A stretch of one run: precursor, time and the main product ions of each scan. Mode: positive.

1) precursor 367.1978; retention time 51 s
strong (>30%): 127.0855 155.0822 213.1229 252.1351 367.1989
medium (5-30%): 128.0876 137.0565 156.0821 183.0993 206.1346 214.1255 233.0771 253.1373 365.1357

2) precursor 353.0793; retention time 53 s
strong (>30%): 97.0668 110.0746 116.0773 133.0371 143.1049 145.0496 155.0907 166.0860 183.0982 195.1070 211.0928 213.1367 286.1109 353.0793

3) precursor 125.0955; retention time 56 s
strong (>30%): 125.0950
medium (5-30%): 81.0690 83.0516 83.0842 97.1002 107.0861

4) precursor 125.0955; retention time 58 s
strong (>30%): 106.9891 125.0979
medium (5-30%): 79.0520 81.0644 95.0853 104.0284 107.0850 108.0895

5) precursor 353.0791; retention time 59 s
strong (>30%): 112.1175 116.0692 125.0444 130.1259 148.0601 152.1221 163.0402 183.0972 192.1447 204.0962 218.0989 237.0667 287.0922 353.0788

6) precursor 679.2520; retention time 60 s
strong (>30%): 337.1070 365.1355
medium (5-30%): 189.0765 213.1225 338.1118 362.0446 363.0022 365.1945 366.1381 368.2116 549.9933
weak (<5%): 367.1960 371.0641 404.1536

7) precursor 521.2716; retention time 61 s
strong (>30%): 252.1348 365.1346 367.2012 521.2715
medium (5-30%): 127.0844 155.0810 195.1094 205.0950 207.1123 270.1417 337.1042 349.1877 368.2071 502.7170

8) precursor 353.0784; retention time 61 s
strong (>30%): 112.1133 157.0862 163.0772 176.1271 188.0583 189.1284 200.1173 219.0541 237.0664 239.1211 264.1527 307.1457 351.2147 353.0799

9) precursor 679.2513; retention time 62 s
strong (>30%): 337.1038 365.1364
medium (5-30%): 145.0209 213.1224 216.1131 248.1050 252.1340 256.0676 338.1055 363.8812 366.1411 367.1964 433.1982 504.1666

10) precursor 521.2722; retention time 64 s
strong (>30%): 155.0795 367.1985 521.2720
medium (5-30%): 98.0585 127.0854 188.0696 205.0934 252.1332 254.1372 270.1425 337.1031 349.1897 365.1396 368.1958

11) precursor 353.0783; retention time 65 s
strong (>30%): 107.0857 114.0928 139.0746 141.0883 163.0768 183.0966 188.0664 208.1688 213.0730 282.1238 325.2558 332.9403 351.1979 353.0818

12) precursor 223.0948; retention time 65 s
strong (>30%): 137.0705 223.0957
medium (5-30%): 97.9659 115.0772 121.0829 166.0881 166.1258 172.0396 172.1100 183.0920 186.0871 191.0166 207.0517 217.0755

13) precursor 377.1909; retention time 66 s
strong (>30%): 177.1104 180.1105 199.0669 200.1032 213.1232 216.1212 242.0925 261.1247 265.1648 293.1485 341.1719 359.1808 360.1798 377.1944

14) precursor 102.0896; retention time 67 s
strong (>30%): 102.0892
medium (5-30%): 79.0183 86.0970 88.0212

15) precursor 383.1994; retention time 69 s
strong (>30%): 114.0876 147.0732 183.0970 205.1013 223.0916 225.1114 244.1329 381.1124
medium (5-30%): 153.0501 166.0615 184.0586 199.0386 209.0755 273.0392

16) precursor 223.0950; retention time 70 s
strong (>30%): 223.0937
medium (5-30%): 108.0422 111.0904 120.0794 122.0965 123.0803 125.0931 133.0828 166.0901 179.1166 189.1527 206.1160 214.1506 221.0885

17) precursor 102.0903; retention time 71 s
strong (>30%): 102.0902
medium (5-30%): 79.0166 88.0223
weak (<5%): 85.0617

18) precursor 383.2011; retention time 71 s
strong (>30%): 183.0999 223.0936 225.1111 244.1294
medium (5-30%): 149.0582 169.1022 181.0890 222.0739 223.1339 225.0788 244.1690 309.1972 310.1557 334.6869

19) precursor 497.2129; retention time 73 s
strong (>30%): 337.1046
medium (5-30%): 185.0818 213.1244 235.0705 251.1029 251.1291 253.1365 299.1162 316.1179 338.1057 339.1062 341.1876 495.2546 495.2891

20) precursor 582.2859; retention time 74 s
strong (>30%): 185.1770 199.1033 213.1216 217.0754 244.1318 267.1277 276.1457 310.1760 325.1122 337.1064 338.1184 365.1324 423.7343 582.2919

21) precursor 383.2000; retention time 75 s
strong (>30%): 84.0782 178.0833 181.0802 181.1069 183.0980 205.0997 223.0916 224.0933 225.0676 225.1079 244.1254 251.1386 269.1252 295.2338

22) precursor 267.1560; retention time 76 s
strong (>30%): 95.0601 99.0490 114.0898 125.0887 132.0978 137.0783 153.1338 154.1218 167.1098 186.0734 191.1064 234.0993 249.1638 267.1560

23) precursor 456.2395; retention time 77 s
strong (>30%): 105.0302 114.0887 163.0760
medium (5-30%): 115.0941 127.0886 164.1025 179.0713 181.0505 187.0778 257.0923 298.0717 373.7189 425.1835 445.2114

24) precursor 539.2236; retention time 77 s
strong (>30%): 225.1078 337.1042
medium (5-30%): 167.1185 208.7567 226.1109 233.0267 244.1346 248.1358 258.1037 338.1110 339.1102 365.1321 366.1345 537.1545

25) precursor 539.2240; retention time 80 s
strong (>30%): 225.1086 337.1056
medium (5-30%): 102.0589 155.0914 160.0738 213.1293 223.0852 259.2051 263.0745 338.1064 365.1389 519.1477 526.2874 537.2612

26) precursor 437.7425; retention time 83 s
strong (>30%): 126.0532 127.0850 129.1023 155.0843 227.1003 233.0742 237.1159 249.0574 252.1325 283.1748 284.1831 309.0539 359.2204 437.7405

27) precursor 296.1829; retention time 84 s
strong (>30%): 183.0989
medium (5-30%): 114.0912 165.0871 184.1029
weak (<5%): 104.8470 127.0887 136.0672 215.1059 219.2128 243.1265 256.9779 273.0789 280.1604 282.1603

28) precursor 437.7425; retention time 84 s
strong (>30%): 127.0846 155.0804 244.1287 360.7035 437.7380
medium (5-30%): 156.0827 167.1136 224.1391 225.1117 239.0862 283.1786 285.1365 351.0989 380.2295

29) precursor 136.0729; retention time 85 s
strong (>30%): 136.0721
medium (5-30%): 84.0783 89.0567 90.0330 91.0525 100.0030 109.0633 115.1102 117.0883

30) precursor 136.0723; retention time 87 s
strong (>30%): 136.0724
medium (5-30%): 79.0572 89.0566 94.0606 94.8973 95.0833 98.0938 115.1070 119.0473
weak (<5%): 84.0745 99.0648 105.1220

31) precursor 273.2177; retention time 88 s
strong (>30%): 114.0912 143.1040 155.1055 221.0677
medium (5-30%): 109.0985 115.0820 142.0817 153.0943 172.0577 176.0728 186.1248 197.0162 211.1995 217.0752

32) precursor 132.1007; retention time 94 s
strong (>30%): 86.0949 113.0571 132.1012
medium (5-30%): 85.0637 87.0590 104.9286 105.1303 111.1409 113.9618
weak (<5%): 114.0517

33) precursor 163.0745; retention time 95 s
strong (>30%): 105.0324 125.0244 163.0751
medium (5-30%): 84.9610 99.0768 100.0805 120.0820 121.0971 123.0772 129.0188 130.0482 134.0111 137.0565 143.9934

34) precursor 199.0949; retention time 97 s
strong (>30%): 95.0479 111.0824 139.0732 141.0894 181.0882 183.0986 197.0081 199.0933
medium (5-30%): 109.0665 114.0878 127.0799 141.1240 171.0322 179.0876

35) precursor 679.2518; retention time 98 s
strong (>30%): 337.1040 365.1368
medium (5-30%): 338.1086 360.7067 366.1431 367.1411
weak (<5%): 123.0430 149.0607 176.8573 196.1135 211.9689 223.1002 367.2056 623.3578

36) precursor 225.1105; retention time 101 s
strong (>30%): 114.0905 225.1107
medium (5-30%): 96.0823 100.0706 102.0570 116.1138 136.0785 153.0884 162.0340 165.0549 195.1098 206.0832 206.1159 207.1347

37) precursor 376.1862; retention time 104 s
strong (>30%): 213.1228 261.1232 376.1867
medium (5-30%): 116.0690 119.0473 126.0556 127.0855 136.0738 149.0607 155.0815 214.1263 233.1273 283.1775 373.7118

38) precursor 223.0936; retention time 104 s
strong (>30%): 223.0952
medium (5-30%): 77.0778 97.0590 119.0452 124.9887 153.0920 159.0920 162.1023 170.1130 178.0833 179.1087 181.0748 207.1003 207.1346

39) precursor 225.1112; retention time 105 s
strong (>30%): 114.0899 225.1078
medium (5-30%): 105.0304 115.0772 139.1121 149.0961 159.0695 166.1263 169.0853 185.0824 187.8402 193.0522 203.1176 207.1336

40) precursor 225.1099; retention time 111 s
strong (>30%): 225.1103
medium (5-30%): 123.1180 135.0486 159.0670 165.1256 178.1100 191.1485 206.1535 208.1487 209.0991 214.0666 215.0415 220.0762 223.0973

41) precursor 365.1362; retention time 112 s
strong (>30%): 365.1373
medium (5-30%): 110.0580 116.0658 141.0954 169.0558 170.0975 188.1277 213.1205 235.1104 243.0957 300.1247 346.1985 350.1761 358.6935

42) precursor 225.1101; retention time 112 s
strong (>30%): 225.1104
medium (5-30%): 95.0524 105.0324 124.1147 125.0199 139.1074 148.0818 161.0935 162.0391 172.1335 191.1402 209.1334 209.1525 216.1148

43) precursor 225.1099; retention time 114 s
strong (>30%): 225.1077
medium (5-30%): 82.0276 96.0434 101.0574 115.1114 121.1004 136.0855 153.1024 155.0785 182.9656 186.0736 193.0993 207.1021 209.1544

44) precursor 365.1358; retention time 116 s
strong (>30%): 365.1357
medium (5-30%): 86.0676 115.1165 127.0854 129.1030 155.0780 166.0848 213.1238 223.0947 231.1102 265.1389 285.2878 326.1454 363.1567

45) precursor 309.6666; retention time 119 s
strong (>30%): 127.0859 155.0797 173.0912 252.1317 270.1436
medium (5-30%): 98.0583 100.0764 126.0522 161.1011 167.1168 174.0952 175.0957 195.1085 271.1453

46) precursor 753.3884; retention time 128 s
strong (>30%): 753.3907
medium (5-30%): 127.0859 155.0813 243.1090 252.1346 258.1066 325.1873 337.2208 389.1844 422.2403 453.2465 479.2605 590.2972 696.3664

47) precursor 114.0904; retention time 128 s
strong (>30%): 114.0903
medium (5-30%): 97.0620
weak (<5%): 78.9583 84.1128 86.0564 95.0813 96.0861

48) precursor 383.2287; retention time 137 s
strong (>30%): 127.0853 155.0795 229.1537 383.2294
medium (5-30%): 126.0533 175.1168 183.0999 209.0791 252.1326 252.1729 253.1375 279.1351 365.2288 367.2291

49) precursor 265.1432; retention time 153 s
strong (>30%): 231.1415 265.1424
medium (5-30%): 111.0419 112.0479 120.0841 123.0914 125.0576 171.0766 182.1141 189.0909 211.0956 229.1236 231.1203 249.1154

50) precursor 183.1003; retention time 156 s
strong (>30%): 96.0503 123.0418 123.0785 126.0600 137.0599 137.0947 140.0455 149.0933 155.0678 165.0919 167.1048 183.1000
medium (5-30%): 113.9625 119.0815

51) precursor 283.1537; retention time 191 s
strong (>30%): 283.1508
medium (5-30%): 95.0475 97.0634 99.0427 109.0630 121.0664 125.0585 161.0976 165.0922 179.1095 183.1004 261.0448 265.1455 267.1615

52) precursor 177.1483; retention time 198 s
strong (>30%): 101.0943
medium (5-30%): 93.0686 99.0432 101.1162 102.0980 117.0883 122.0989 133.0739 133.0899 148.1133 159.1374 160.0703 160.1394 177.1483

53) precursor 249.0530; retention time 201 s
strong (>30%): 123.0805 163.0225 175.0739 187.0429 197.1338 203.0701 203.1744 210.1266 218.1166 221.0859 230.0696 231.1325 231.1756 232.1304

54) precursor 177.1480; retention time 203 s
strong (>30%): 101.0954 117.0883 119.0506 125.0995 126.1003 137.0579 137.0995 143.1069 149.0656 159.1197 161.1200 177.1481
medium (5-30%): 101.0494 159.1021

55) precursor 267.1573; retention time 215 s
strong (>30%): 267.1568
medium (5-30%): 95.0484 123.0439 128.0924 149.0960 157.1174 165.0923 186.1331 189.0544 206.1169 222.1614 233.1511 237.1140 250.1460

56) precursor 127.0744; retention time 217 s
strong (>30%): 83.0478 127.0741
medium (5-30%): 82.9520 99.0827 109.0622 109.1028
weak (<5%): 99.0392 110.1122

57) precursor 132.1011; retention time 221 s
strong (>30%): 86.0943 132.1019
medium (5-30%): 87.0960 93.0704 97.0629 105.0670 113.0603

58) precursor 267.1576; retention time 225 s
strong (>30%): 267.1555
medium (5-30%): 109.0620 127.0737 149.1298 165.0892 166.0925 175.0747 181.0828 183.1018 191.1071 213.1280 244.0884 248.1674 249.1447

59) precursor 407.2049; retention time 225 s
strong (>30%): 251.1266 407.2017
medium (5-30%): 109.0966 177.1085 227.1261 233.0819 233.1169 233.1666 234.1124 245.1369 293.1358 373.1909 405.1907 405.2632

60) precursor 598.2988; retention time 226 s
strong (>30%): 184.0734 598.3001
medium (5-30%): 185.0770 307.1708 308.1713 595.3446 596.3522
weak (<5%): 124.9976 167.0689 217.0794 281.1707 349.1859 361.1822 425.2389

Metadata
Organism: Homo sapiens
Acquired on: maXis
Preparation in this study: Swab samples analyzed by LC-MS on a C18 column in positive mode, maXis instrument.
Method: C18 column, positive mode, maXis
Material: swab, mouth
Title: Surferbiome London
Tags: surferbiome, american gut
